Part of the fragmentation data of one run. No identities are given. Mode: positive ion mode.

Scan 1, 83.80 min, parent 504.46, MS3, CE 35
* 154.86|10
* 225.19|32
* 245.28|80
* 263.33|100
* 346.79|55
* 350.61|54
* 367.01|13
* 416.83|45

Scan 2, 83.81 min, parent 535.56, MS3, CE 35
* 155.17|5
* 253.35|12
* 299.29|9
* 307.21|14
* 365.51|19
* 379.45|25
* 391.49|7
* 393.40|5
* 395.36|6
* 405.53|5
* 409.22|6
* 419.46|4
* 420.48|15
* 433.78|8
* 461.48|7
* 465.42|13
* 471.47|15
* 476.42|8
* 499.37|30
* 500.02|15
* 517.54|100
* 518.40|13

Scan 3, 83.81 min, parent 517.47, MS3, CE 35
* 235.35|22
* 267.48|12
* 279.27|20
* 287.48|13
* 291.43|14
* 327.45|10
* 340.04|11
* 349.28|9
* 359.55|16
* 376.68|20
* 377.39|12
* 391.29|64
* 414.48|10
* 431.25|12
* 443.63|9
* 447.11|9
* 449.40|20
* 459.50|11
* 461.33|10
* 463.40|19
* 475.45|11
* 499.40|100

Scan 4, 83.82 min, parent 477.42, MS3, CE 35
* 238.17|18
* 418.23|100
* 459.78|26
* 472.91|4

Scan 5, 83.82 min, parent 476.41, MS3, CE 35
* 163.11|8
* 236.93|3
* 279.27|4
* 372.09|4
* 417.31|100
* 418.37|29

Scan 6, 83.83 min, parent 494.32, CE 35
* 184.09|15
* 476.38|100

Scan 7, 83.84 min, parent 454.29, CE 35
* 313.31|100
* 436.29|6

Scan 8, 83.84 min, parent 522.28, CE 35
* 337.26|100
* 504.15|15

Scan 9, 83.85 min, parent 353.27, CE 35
* 165.18|3
* 243.28|38
* 261.10|100
* 263.33|11
* 279.06|5
* 317.34|8
* 335.23|50

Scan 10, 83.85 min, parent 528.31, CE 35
* 387.37|100
* 510.16|14

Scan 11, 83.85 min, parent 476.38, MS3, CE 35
* 163.12|4
* 281.33|3
* 417.36|100

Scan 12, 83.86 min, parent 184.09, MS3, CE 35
* 85.87|88
* 114.57|54
* 124.96|100

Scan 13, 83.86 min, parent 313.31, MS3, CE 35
* 94.97|38
* 102.87|5
* 108.97|19
* 110.85|4
* 117.05|5
* 123.11|15
* 124.97|8
* 126.99|4
* 136.88|5
* 138.83|6
* 163.28|6
* 201.14|4
* 219.30|5
* 221.30|7
* 239.12|58
* 257.34|100

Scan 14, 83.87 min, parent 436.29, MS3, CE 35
* 125.23|100

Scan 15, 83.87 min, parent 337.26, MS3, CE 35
* 97.01|9
* 109.12|21
* 119.07|24
* 120.81|35
* 123.05|29
* 133.13|24
* 135.02|18
* 137.05|10
* 145.09|25
* 147.28|11
* 148.98|32
* 151.13|9
* 161.14|10
* 163.32|44
* 164.74|14
* 175.25|25
* 178.69|15
* 179.36|17
* 193.06|16
* 203.29|11
* 245.31|51
* 263.28|100

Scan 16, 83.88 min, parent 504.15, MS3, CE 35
* 192.82|23
* 245.31|42
* 263.36|100
* 391.22|12
* 406.80|15

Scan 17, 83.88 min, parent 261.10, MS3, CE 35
* 117.13|5
* 135.02|12
* 139.02|9
* 145.10|11
* 147.22|5
* 149.09|15
* 153.15|5
* 161.29|8
* 163.16|11
* 173.09|4
* 177.48|6
* 201.14|6
* 205.19|4
* 243.20|100

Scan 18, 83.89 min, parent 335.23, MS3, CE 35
* 147.19|23
* 149.23|28
* 158.69|25
* 175.77|8
* 193.36|20
* 207.19|12
* 219.42|100
* 231.30|19
* 243.32|8
* 277.28|58
* 299.44|16

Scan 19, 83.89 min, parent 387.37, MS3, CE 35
* 129.13|26
* 130.86|62
* 133.09|42
* 145.24|61
* 149.19|72
* 159.11|54
* 161.24|37
* 162.98|21
* 167.17|11
* 168.96|26
* 171.24|10
* 183.16|42
* 185.28|19
* 201.36|100
* 202.97|19
* 213.39|15
* 227.16|13
* 229.32|15
* 235.21|34
* 236.43|40
* 285.02|21
* 295.40|22

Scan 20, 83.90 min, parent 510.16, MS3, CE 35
* 209.20|53
* 254.10|86
* 295.40|79
* 353.27|100
* 467.42|79
* 492.33|31

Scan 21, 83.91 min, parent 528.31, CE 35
* 387.32|100
* 510.25|13

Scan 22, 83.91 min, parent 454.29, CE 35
* 313.30|100
* 436.17|8

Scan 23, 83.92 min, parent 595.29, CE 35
* 178.39|10
* 205.70|8
* 231.16|7
* 237.07|13
* 260.90|12
* 299.31|9
* 328.06|8
* 335.41|8
* 373.53|9
* 378.83|11
* 382.69|8
* 399.38|31
* 424.30|10
* 454.32|16
* 483.63|12
* 499.27|15
* 504.22|6
* 534.74|6
* 537.64|25
* 552.26|16
* 559.74|21
* 577.41|100

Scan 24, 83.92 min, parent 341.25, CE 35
* 156.97|3
* 217.14|4
* 305.42|4
* 323.25|100

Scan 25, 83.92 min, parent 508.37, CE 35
* 155.19|4
* 178.39|7
* 180.91|82
* 182.07|3
* 184.39|8
* 213.22|3
* 214.14|4
* 223.21|10
* 240.21|100
* 270.18|14
* 283.42|8
* 305.46|18
* 329.24|14
* 336.76|12
* 408.31|10
* 451.30|25
* 466.47|6
* 472.12|11
* 480.39|7
* 490.24|35
* 492.14|4
* 499.22|15

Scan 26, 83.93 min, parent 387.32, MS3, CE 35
* 119.17|28
* 129.10|62
* 146.81|15
* 157.30|11
* 159.04|17
* 163.24|12
* 165.36|42
* 167.08|29
* 169.04|24
* 171.17|100
* 179.05|11
* 182.86|14
* 197.18|40
* 200.90|24
* 215.25|39
* 267.39|20
* 307.31|20

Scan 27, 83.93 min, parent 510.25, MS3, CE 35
* 160.98|51
* 229.75|33
* 236.07|78
* 271.43|17
* 467.40|100
* 479.27|51
* 495.36|15
* 502.96|32

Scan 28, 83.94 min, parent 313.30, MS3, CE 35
* 94.94|49
* 96.83|23
* 109.20|17
* 110.94|19
* 123.01|22
* 137.03|14
* 150.20|11
* 150.85|12
* 164.95|30
* 169.22|13
* 191.15|8
* 220.99|5
* 239.17|100
* 257.29|57

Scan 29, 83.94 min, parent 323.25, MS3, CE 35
* 115.15|9
* 149.17|6
* 169.03|13
* 173.06|4
* 182.90|13
* 184.89|4
* 190.97|4
* 195.28|6
* 196.96|16
* 198.48|11
* 206.96|6
* 210.41|13
* 245.34|10
* 247.45|22
* 269.20|4
* 281.13|23
* 287.22|14
* 295.21|8
* 303.56|19
* 305.16|100

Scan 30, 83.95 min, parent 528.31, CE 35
* 387.40|100
* 510.36|11

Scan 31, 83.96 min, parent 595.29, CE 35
* 239.46|10
* 289.29|9
* 323.21|12
* 370.12|19
* 376.59|11
* 411.24|12
* 413.21|9
* 415.45|10
* 426.89|16
* 435.69|9
* 438.42|9
* 445.11|9
* 479.10|13
* 483.82|11
* 520.63|22
* 548.83|10
* 550.39|11
* 553.58|16
* 558.96|52
* 563.77|11
* 576.77|100
* 577.43|62

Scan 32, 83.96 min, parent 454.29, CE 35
* 313.33|100
* 436.11|11

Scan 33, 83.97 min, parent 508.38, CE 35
* 183.74|14
* 203.02|6
* 240.24|32
* 283.19|20
* 294.27|9
* 311.41|35
* 351.53|15
* 376.65|13
* 392.25|7
* 434.82|44
* 445.22|7
* 490.24|100
* 492.09|8
* 499.81|33

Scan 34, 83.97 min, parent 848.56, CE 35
* 383.93|11
* 411.06|100
* 587.41|28
* 787.26|51
* 788.82|15
* 812.75|32
* 830.63|31

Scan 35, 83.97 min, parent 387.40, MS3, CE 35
* 116.90|46
* 119.08|21
* 121.11|14
* 132.96|18
* 135.07|46
* 145.10|33
* 154.89|23
* 157.21|29
* 159.86|14
* 161.03|32
* 169.08|24
* 172.94|20
* 178.94|28
* 180.88|15
* 227.22|13
* 229.22|32
* 230.17|14
* 271.33|13
* 295.36|100
* 297.40|20
* 313.56|14
* 329.26|13

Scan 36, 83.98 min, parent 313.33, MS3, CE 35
* 94.95|28
* 108.92|26
* 123.13|19
* 177.16|13
* 239.00|33
* 257.30|100

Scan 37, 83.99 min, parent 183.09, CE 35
* 129.02|8
* 146.92|47
* 165.02|100

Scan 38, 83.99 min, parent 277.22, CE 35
* 107.02|14
* 121.07|23
* 135.06|71
* 147.12|13
* 149.00|84
* 161.13|14
* 163.01|53
* 171.24|12
* 175.16|24
* 177.20|17
* 185.07|13
* 189.06|20
* 193.14|12
* 195.18|29
* 199.16|10
* 207.20|25
* 217.28|19
* 221.17|48
* 231.29|32
* 235.20|52
* 241.25|71
* 259.28|100

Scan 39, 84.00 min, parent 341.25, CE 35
* 217.20|6
* 231.13|3
* 247.23|8
* 259.13|4
* 305.40|3
* 323.27|100

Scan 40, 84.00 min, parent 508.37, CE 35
* 148.05|5
* 181.03|45
* 195.38|9
* 238.19|10
* 239.95|100
* 300.24|9
* 325.52|15
* 341.38|16
* 343.54|19
* 357.77|16
* 375.23|13
* 378.18|5
* 395.32|15
* 397.50|7
* 412.78|11
* 419.28|5
* 427.88|12
* 432.55|7
* 448.56|17
* 462.47|6
* 490.23|75
* 490.90|24

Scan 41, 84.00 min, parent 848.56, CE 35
* 537.98|68
* 689.01|23
* 696.96|17
* 788.43|78
* 789.77|37
* 812.69|100
* 829.55|45

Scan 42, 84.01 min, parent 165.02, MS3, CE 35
* 111.02|4
* 128.90|13
* 146.95|100

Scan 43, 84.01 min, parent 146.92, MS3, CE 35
* 68.89|100
* 129.08|6

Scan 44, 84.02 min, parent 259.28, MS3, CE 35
* 104.99|23
* 120.92|5
* 142.71|5
* 147.17|13
* 157.11|12
* 159.34|17
* 171.36|12
* 175.05|9
* 197.27|7
* 199.00|6
* 231.19|36
* 241.35|100

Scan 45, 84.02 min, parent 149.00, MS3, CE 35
* 93.01|47
* 107.18|100
* 121.05|42
* 128.74|40

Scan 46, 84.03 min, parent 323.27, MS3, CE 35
* 104.93|8
* 120.92|12
* 130.77|9
* 135.32|6
* 149.13|12
* 168.70|7
* 171.09|8
* 173.31|8
* 179.15|23
* 183.14|75
* 207.16|9
* 216.86|8
* 245.28|96
* 247.41|52
* 249.33|25
* 253.15|12
* 265.31|6
* 281.47|8
* 283.38|11
* 287.29|54
* 295.26|21
* 305.11|100

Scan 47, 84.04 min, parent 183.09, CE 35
* 128.91|10
* 146.92|51
* 164.88|100

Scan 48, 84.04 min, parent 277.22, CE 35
* 107.01|12
* 121.04|33
* 135.11|40
* 147.14|14
* 149.11|100
* 159.12|21
* 161.04|29
* 163.08|27
* 175.17|16
* 181.14|20
* 185.15|17
* 193.14|20
* 195.11|35
* 199.12|14
* 207.15|19
* 213.24|12
* 217.33|13
* 221.14|29
* 231.21|17
* 235.17|41
* 241.26|55
* 259.18|83

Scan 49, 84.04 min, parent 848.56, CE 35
* 547.60|12
* 572.98|8
* 579.72|8
* 586.82|4
* 588.54|12
* 606.86|9
* 689.48|21
* 690.57|7
* 693.18|7
* 701.80|16
* 714.67|13
* 729.47|20
* 730.43|14
* 731.75|8
* 746.42|4
* 772.38|4
* 789.10|8
* 794.92|10
* 812.37|5
* 829.72|11
* 830.41|100
* 831.26|18

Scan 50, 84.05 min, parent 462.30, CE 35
* 290.33|5
* 308.43|37
* 444.31|100

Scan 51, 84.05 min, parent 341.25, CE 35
* 148.98|4
* 230.98|3
* 247.15|6
* 323.34|100

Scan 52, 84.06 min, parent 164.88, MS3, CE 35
* 68.94|5
* 128.93|30
* 146.40|9
* 147.01|100

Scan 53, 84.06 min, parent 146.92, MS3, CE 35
* 68.86|100
* 83.16|21
* 128.64|35

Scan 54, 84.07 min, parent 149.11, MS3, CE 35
* 78.84|41
* 93.07|51
* 106.85|100
* 121.25|48

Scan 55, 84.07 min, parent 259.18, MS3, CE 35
* 156.99|7
* 161.13|24
* 175.22|13
* 177.24|4
* 199.47|42
* 217.44|5
* 241.19|100

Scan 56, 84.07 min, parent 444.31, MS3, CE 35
* 290.37|100

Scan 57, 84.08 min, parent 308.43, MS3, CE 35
* 96.84|9
* 121.10|25
* 179.33|25
* 210.09|17
* 238.53|57
* 264.45|26
* 278.63|100
* 290.26|53

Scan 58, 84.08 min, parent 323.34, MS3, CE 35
* 129.07|20
* 143.05|9
* 151.00|14
* 167.05|10
* 177.25|8
* 179.05|11
* 183.07|34
* 185.06|17
* 189.44|10
* 197.08|24
* 198.77|9
* 205.21|11
* 220.84|23
* 227.27|11
* 240.99|16
* 245.22|30
* 247.43|57
* 257.06|16
* 267.19|12
* 287.26|52
* 295.30|16
* 305.23|100

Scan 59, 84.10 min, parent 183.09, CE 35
* 128.89|12
* 146.88|55
* 164.91|100

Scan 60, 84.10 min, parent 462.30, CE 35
* 290.44|4
* 308.35|27
* 444.29|100

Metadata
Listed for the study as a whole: food metagenome, blank sample
Instrument: LTQ-FT (Thermo Fisher Scientific)
Sample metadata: food: Pork hum; organism: food metagenome
Dataset: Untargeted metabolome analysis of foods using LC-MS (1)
